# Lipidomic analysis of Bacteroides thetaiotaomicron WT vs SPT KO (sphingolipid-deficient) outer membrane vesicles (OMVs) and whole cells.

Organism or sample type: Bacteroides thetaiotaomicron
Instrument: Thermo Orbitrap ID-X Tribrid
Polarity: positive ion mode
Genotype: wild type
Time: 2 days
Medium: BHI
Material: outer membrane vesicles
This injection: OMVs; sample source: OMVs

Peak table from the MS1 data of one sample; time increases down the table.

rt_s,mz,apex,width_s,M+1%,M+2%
216,233.154,6.7e4,3,-,-
216,411.238,6.5e4,2,-,-
216,570.385,6.2e4,4,-,-
216,409.280,6.2e4,3,-,-
216,262.178,5.4e4,2,-,-
216,614.411,5.3e4,4,-,-
216,529.262,2.5e5,4,25,-
216,354.212,9.8e4,4,-,-
216,300.157,7.9e4,2,-,-
216,371.239,7.0e4,4,-,-
216,237.233,6.5e4,2,-,-
216,243.084,6.2e4,3,-,-
216,398.311,5.4e4,4,-,-
216,418.244,5.2e4,2,-,-
217,534.255,9.0e4,2,-,-
217,427.231,5.4e4,4,-,-
217,449.215,5.2e4,3,-,-
217,401.241,8.5e4,2,-,-
217,243.099,8.1e4,2,-,-
217,449.254,6.5e4,2,-,-
217,582.385,6.1e4,2,-,-
217,524.307,5.1e4,4,-,-
218,510.306,2.8e5,2,29,-
218,514.359,1.4e5,3,31,-
218,257.222,1.2e5,3,16,-
218,272.258,8.3e4,3,-,-
218,317.136,5.9e4,2,-,-
218,493.280,5.5e4,2,-,-
218,379.195,5.4e4,3,-,-
218,626.411,5.2e4,2,-,-
218,609.388,2.8e5,2,37,-
218,233.190,2.3e5,2,17,-
218,332.162,1.9e5,3,-,-
218,260.258,1.3e5,2,19,-
218,241.086,6.6e4,4,-,-
218,277.143,5.9e4,2,-,-
218,554.333,1.9e5,2,27,-
218,815.331,1.6e5,2,43,-
219,738.355,3.1e5,2,33,-
219,242.175,1.8e5,4,16,-
219,295.227,1.3e5,3,20,-
219,298.274,1.1e5,2,23,-
219,293.232,7.1e4,3,-,-
219,267.195,6.7e4,4,-,-
219,354.285,5.9e4,6,-,-
219,264.157,5.7e4,4,-,-
219,509.276,2.1e5,2,35,-
219,598.359,7.7e4,2,47,-
219,245.201,6.0e4,2,-,-
220,331.002,4.0e5,2,10,11
220,348.990,1.6e5,2,-,-
220,350.987,1.5e5,2,-,-
220,353.230,1.4e5,3,25,-
220,666.333,1.1e5,2,32,-
220,254.994,6.8e4,2,-,-
220,381.311,6.3e4,2,-,-
220,325.212,1.0e5,3,17,-
220,558.284,8.2e4,2,65,-
220,240.196,6.5e4,2,-,-
220,365.205,5.1e4,2,-,-
220,428.911,5.0e4,57,-,-
220,223.064,1.8e5,2,-,-
220,263.056,1.8e5,2,-,-
220,432.238,1.4e5,2,-,-
220,438.197,8.6e4,2,-,-
220,281.138,7.6e4,2,-,-
220,418.353,5.7e4,6,32,-
220,257.033,5.6e4,2,-,-
221,311.185,3.9e5,2,16,-
221,333.167,2.3e5,3,20,-
221,279.217,1.6e5,2,16,-
221,620.292,8.8e4,2,29,-
221,358.332,8.4e4,2,-,-
221,326.305,6.0e4,2,-,-
221,436.363,5.8e4,2,-,-
221,295.274,5.6e4,2,-,-
221,344.316,2.6e5,3,17,-
221,296.220,1.7e5,2,16,-
221,242.211,9.6e4,3,-,-
221,332.183,7.0e4,4,29,-
221,328.212,5.8e4,3,-,-
222,557.257,2.1e5,3,26,-
222,309.204,1.7e5,2,15,-
222,337.105,1.5e5,2,-,-
222,901.368,1.1e5,2,49,-
222,552.302,8.7e4,3,30,-
222,321.227,5.5e4,2,-,-
222,346.332,1.0e5,3,23,-
222,824.392,2.2e5,2,43,12
222,269.172,1.2e5,2,-,-
222,467.204,1.1e5,2,22,-
222,502.193,7.7e4,4,-,-
223,295.190,3.8e5,2,15,-
223,262.123,1.8e5,2,-,-
223,337.180,1.0e5,2,25,-
223,225.091,9.9e4,2,-,-
223,371.241,8.6e4,2,-,-
223,377.173,8.1e4,2,-,-
223,594.312,7.3e4,2,-,-
223,282.279,5.8e4,2,-,-
